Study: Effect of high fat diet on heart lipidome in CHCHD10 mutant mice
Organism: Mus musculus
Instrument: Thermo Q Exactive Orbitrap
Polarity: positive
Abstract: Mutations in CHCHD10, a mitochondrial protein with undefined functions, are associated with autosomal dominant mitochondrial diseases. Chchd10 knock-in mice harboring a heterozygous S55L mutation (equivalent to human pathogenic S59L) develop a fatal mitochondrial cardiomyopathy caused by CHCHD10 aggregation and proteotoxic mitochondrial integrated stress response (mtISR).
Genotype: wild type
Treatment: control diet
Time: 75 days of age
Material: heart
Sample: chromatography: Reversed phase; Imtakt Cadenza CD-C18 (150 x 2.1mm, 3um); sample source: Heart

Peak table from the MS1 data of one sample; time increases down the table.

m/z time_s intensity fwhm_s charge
704.658 983 7.3e5 6 -
774.578 983 4.6e5 7 -
752.520 983 4.4e5 8 -
551.502 983 2.3e5 7 -
880.506 984 1.4e6 9 -
789.532 984 8.3e5 8 -
824.616 984 5.2e5 7 -
338.341 985 2.2e5 15 -
874.494 986 2.2e6 9 1
752.556 986 1.2e6 10 -
651.503 986 1.1e6 11 -
388.342 986 7.0e5 19 -
949.509 986 5.5e5 7 -
760.625 987 2.4e6 8 -
531.408 987 2.3e6 18 -
754.533 987 1.8e6 9 -
372.318 987 9.8e5 29 -
862.555 987 8.4e5 8 -
766.572 988 4.0e6 10 1
937.665 988 9.2e5 7 -
746.513 990 3.4e6 9 1
821.525 991 2.6e6 9 -
577.517 992 2.4e6 13 -
784.513 993 2.7e6 7 -
850.558 999 2.4e6 9 -
603.532 999 1.5e6 6 -
733.591 999 8.2e5 8 -
734.510 1000 2.2e6 10 -
646.548 1000 1.4e6 10 -
931.608 1002 2.9e6 11 1
341.304 1002 2.6e6 10 -
645.544 1002 1.6e6 11 -
603.292 1002 1.4e6 9 -
735.513 1003 1.6e6 7 -
933.621 1004 1.3e6 6 -
583.324 1004 1.2e6 9 -
768.587 1004 8.8e5 11 -
865.641 1006 3.0e6 9 1
913.578 1006 2.2e6 9 1
851.626 1006 1.5e6 10 -
831.568 1007 2.5e6 13 -
802.474 1007 1.8e6 6 1
828.493 1010 2.2e6 7 -
891.657 1011 2.8e6 10 -
861.619 1011 1.1e6 7 -
884.615 1012 2.0e6 14 1
742.574 1012 1.5e6 13 -
774.543 1015 2.0e6 8 -
796.524 1016 2.3e6 22 1
723.515 1016 1.8e6 10 -
722.512 1019 1.4e6 9 -
740.545 1019 1.3e6 6 -
551.503 1021 3.5e6 9 1
788.540 1021 2.4e6 9 -
834.526 1021 1.5e6 16 -
850.652 1021 1.2e6 8 -
339.289 1021 6.4e5 9 -
885.546 1022 1.8e6 15 -
772.517 1024 2.7e6 14 -
770.566 1024 1.4e6 9 -
886.548 1025 1.2e6 9 -
842.567 1026 1.8e6 13 1
701.234 1026 1.5e6 3 1
850.558 1026 1.1e6 11 -
822.540 1027 2.9e6 15 1
700.232 1027 2.0e6 12 -
835.525 1027 8.9e5 7 -
826.559 1029 2.5e6 13 1
909.544 1029 1.2e6 15 -
907.591 1029 6.6e5 10 -
638.606 1030 8.4e5 5 -
860.543 1030 5.5e5 6 -
804.549 1031 3.1e6 14 1
799.547 1031 8.9e5 8 -
787.508 1031 8.8e5 9 -
388.341 1031 7.5e5 25 -
773.525 1031 5.2e5 7 -
727.572 1032 1.9e6 9 1
910.549 1032 1.0e6 8 -
910.631 1032 8.9e5 6 1
828.554 1032 8.2e5 6 -
856.582 1033 3.0e6 8 -
690.507 1033 1.6e6 13 1
532.410 1033 8.0e5 12 -
872.551 1033 4.3e5 7 -
724.527 1034 1.4e6 13 1
599.503 1035 2.8e6 10 1
820.547 1035 2.3e6 12 1
778.477 1037 1.0e6 8 -
774.544 1037 7.3e5 10 -
840.585 1038 1.4e6 8 1
599.478 1038 3.9e5 8 -
499.521 1039 8.6e5 10 -
778.536 1041 3.2e6 13 1
690.542 1041 2.1e6 12 1
804.493 1041 1.3e6 8 1
700.572 1041 9.9e5 10 -
762.582 1041 9.7e5 8 -
653.549 1042 2.4e6 12 1
784.644 1042 2.1e6 12 -
